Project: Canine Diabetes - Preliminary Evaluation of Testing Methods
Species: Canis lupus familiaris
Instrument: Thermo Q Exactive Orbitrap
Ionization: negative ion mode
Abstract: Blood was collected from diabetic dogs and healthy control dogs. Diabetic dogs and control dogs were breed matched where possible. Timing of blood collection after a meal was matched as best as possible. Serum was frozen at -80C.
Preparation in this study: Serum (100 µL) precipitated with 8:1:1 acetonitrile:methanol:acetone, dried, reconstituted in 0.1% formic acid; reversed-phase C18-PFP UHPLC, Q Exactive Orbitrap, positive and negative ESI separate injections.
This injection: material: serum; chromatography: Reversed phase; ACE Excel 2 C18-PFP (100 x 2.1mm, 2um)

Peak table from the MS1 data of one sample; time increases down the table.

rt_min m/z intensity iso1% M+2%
8.02 273.0913 1.5e5 12 -
8.03 164.0718 1.4e5 7 -
8.03 98.0244 1.2e5 5 -
8.03 275.0230 8.5e4 15 -
8.04 459.1773 1.2e5 23 -
8.04 268.8945 9.9e4 - -
8.04 130.0873 2.6e5 7 -
8.04 302.0555 1.6e5 11 -
8.04 230.0562 1.5e5 11 29
8.04 308.0732 1.1e5 15 -
8.04 266.8966 9.1e4 - -
8.04 208.0743 8.9e4 - -
8.04 202.0542 8.0e4 24 -
8.05 170.8709 9.2e4 - -
8.06 241.1192 1.6e5 10 -
8.08 203.0826 1.4e5 - -
8.09 226.0696 2.5e5 7 -
8.09 164.1023 9.7e4 - -
8.10 230.9966 3.6e5 10 3
8.10 286.0887 1.1e5 18 -
8.10 216.0406 8.6e4 - -
8.10 251.0590 3.1e5 11 31
8.10 431.1722 2.7e5 29 -
8.10 345.0401 2.5e5 16 -
8.10 261.0877 2.1e5 16 -
8.10 351.0570 1.8e5 16 -
8.10 273.0410 9.9e4 13 32
8.10 92.9276 9.3e4 - -
8.10 361.0126 8.5e4 15 -
8.10 203.0925 8.2e4 - -
8.10 413.0276 7.6e4 26 -
8.11 171.0663 1.5e5 9 -
8.11 203.0019 1.4e5 - -
8.11 127.0765 1.1e5 - -
8.11 92.0249 1.4e5 - -
8.11 101.0605 8.2e4 - -
8.11 230.9557 7.9e4 - -
8.11 188.0927 7.3e4 - -
8.12 290.1607 9.4e4 14 -
8.12 129.9758 1.1e5 - -
8.13 153.0193 2.6e5 7 -
8.13 119.9470 9.9e4 - -
8.13 197.9631 8.4e4 - -
8.13 440.2511 7.9e4 26 -
8.14 215.0921 1.2e5 12 -
8.15 201.1131 9.3e4 11 -
8.15 135.0450 7.2e4 - -
8.15 242.9965 2.9e5 9 4
8.16 747.3674 1.0e5 41 11
8.16 201.0768 1.6e5 10 -
8.16 306.1014 4.0e5 15 4
8.17 163.0436 1.8e5 - -
8.17 427.2334 8.1e4 26 -
8.18 745.8420 3.2e5 80 -
8.18 297.0613 7.6e4 - -
8.19 287.1033 1.4e5 16 -
8.20 185.0277 2.7e5 11 -
8.20 215.0920 8.9e4 - -
8.21 154.9741 7.7e4 - -
8.22 257.0753 1.5e5 6 -
8.22 457.2077 1.1e5 28 -
8.22 178.1182 1.1e5 - -
8.23 367.1847 6.2e5 18 4
8.23 308.0726 4.0e5 13 -
8.23 292.0270 1.1e5 10 37
8.23 429.1552 1.1e5 24 -
8.23 299.9674 1.0e5 - -
8.23 270.0746 8.8e4 - -
8.23 435.1721 7.1e4 - -
8.23 370.0429 1.8e5 - -
8.23 297.9702 1.3e5 - -
8.23 318.0278 1.2e5 11 -
8.23 128.1084 8.4e4 - -
8.23 284.0746 7.5e4 - -
8.23 232.1169 2.2e5 15 -
8.23 407.0893 1.1e5 21 -
8.24 145.0869 1.0e5 - -
8.24 261.1237 9.0e4 27 -
8.25 231.0330 1.3e5 10 -
8.25 79.9566 7.7e4 - -
8.25 279.9894 3.7e5 12 -
8.25 269.9609 1.1e5 - -
8.25 347.9769 7.1e4 15 -
8.26 158.0822 2.2e5 9 -
8.26 306.1014 1.9e5 14 5
8.26 296.0230 9.6e4 15 -
8.26 341.9598 8.1e4 11 -
8.27 260.0537 1.4e5 11 -
8.28 93.0075 1.1e5 - -
8.29 203.0826 8.9e4 13 -
8.29 250.0720 8.0e4 17 -
8.29 230.9967 1.6e5 9 -
8.30 332.1250 1.1e5 17 -
8.30 225.0672 1.0e5 16 -
8.31 171.0663 1.1e5 10 -
8.32 151.0400 9.3e4 - -
8.32 288.0988 9.7e4 16 -
8.33 247.1185 2.1e5 14 -
8.33 185.0278 8.9e4 9 -
8.33 202.1084 2.5e5 11 -
8.33 327.0655 9.7e4 17 -
8.35 245.0123 2.8e5 11 4
8.36 203.0019 1.7e5 9 6
8.37 213.9637 2.0e5 9 10
8.37 222.9739 1.1e5 8 9
8.37 98.0244 9.0e4 - -
8.38 308.1170 1.2e5 11 -
8.38 93.0074 9.8e4 - -
8.38 543.2807 1.5e5 29 8
8.41 92.0250 1.3e5 - -
8.41 203.0827 7.9e4 - -
8.41 615.2291 1.4e5 34 8
8.42 202.1084 4.0e5 9 -
8.42 217.1080 9.4e4 8 -
8.43 207.0773 2.0e5 11 -
8.43 164.0717 1.3e5 10 -
8.43 302.1144 1.7e5 16 -
8.43 129.9757 1.1e5 - -
8.43 98.0244 9.2e4 - -
8.44 329.0875 1.0e5 17 -
8.44 180.9731 4.9e5 - -
8.44 312.0182 1.2e5 11 -
8.45 272.0572 4.6e5 10 4
8.45 75.0266 1.5e5 - -
8.45 334.0277 1.3e5 10 -
8.45 84.0449 7.9e4 - -
8.45 243.9741 3.4e5 9 9
8.45 353.0599 1.9e5 23 -
8.45 262.0283 9.4e4 9 38
8.46 314.8827 7.1e4 - -
8.48 230.0127 1.7e5 9 -
8.48 119.9470 1.0e5 - -
8.48 197.9631 8.7e4 - -
8.49 233.0431 2.1e5 12 -
8.49 203.0827 1.9e5 - -
8.49 315.1343 7.1e4 24 -
8.50 170.8709 2.6e5 - -
8.50 128.8781 8.9e4 - -
8.50 126.8811 1.3e5 - -
8.50 172.8305 7.2e4 - -
8.50 290.0410 4.0e5 10 30
8.50 158.8467 1.4e5 - -
8.50 71.0130 1.1e5 - -
8.50 166.8330 7.1e4 - -
8.51 115.0034 6.0e5 5 -
8.51 316.0348 5.4e5 11 -
8.51 487.1544 4.6e5 20 6
8.51 114.0194 4.0e5 5 -
8.51 322.0516 4.0e5 12 -
8.51 257.9340 1.4e5 - -
8.51 509.1360 9.6e4 24 -
8.51 312.0235 8.3e4 - -
8.51 384.0225 2.0e5 17 -
8.51 362.0405 1.4e5 18 -
8.51 170.8333 1.0e5 - -
8.51 157.0870 8.6e4 - -
8.52 172.8678 1.6e5 - -
8.52 184.0978 1.5e5 13 -
8.52 546.2009 1.2e5 26 -
8.52 359.1242 8.0e4 26 -
8.53 361.2232 1.3e5 22 -
8.55 107.0501 2.1e5 7 -
8.55 219.0273 8.6e4 8 -
8.55 195.0637 4.8e5 9 -
8.55 257.0342 1.3e5 9 -
8.56 212.0023 1.9e5 9 5
8.56 175.0974 1.3e5 - -
8.56 93.0074 1.0e5 - -
8.58 220.0977 1.2e5 14 -
8.59 190.0509 2.5e5 10 -
8.60 317.0752 2.3e5 13 -
8.60 232.0283 2.2e5 12 4
8.60 344.8933 9.7e4 - -
8.60 98.0244 9.1e4 - -
8.60 93.0074 1.2e5 - -
8.60 283.1186 9.0e4 16 -
8.61 92.0250 1.2e5 - -
8.61 375.1115 2.1e5 17 -
8.61 304.9138 1.3e5 - -
8.61 232.9145 1.0e5 - -
8.63 277.0327 7.7e4 13 -
8.64 361.2231 2.3e5 20 -
8.65 98.0244 8.5e4 - -
8.66 254.9944 2.9e5 11 4
8.66 107.0494 1.6e5 8 -
8.66 92.0249 1.3e5 - -
8.67 166.9243 2.1e5 - -
8.67 244.9655 8.9e4 11 39
8.67 316.9648 8.3e4 12 -
8.70 194.0820 1.4e5 11 -
8.70 361.2230 4.7e5 21 3
8.71 530.2790 1.4e5 30 8
8.71 190.0509 1.3e5 12 -
8.71 93.0075 1.2e5 - -
8.71 172.0405 8.0e4 13 -
8.71 239.9971 7.8e4 11 -
8.71 98.0244 7.7e4 - -
8.72 428.0919 1.9e5 24 -
8.72 217.1080 1.3e5 13 -
8.72 226.0178 1.1e5 12 -
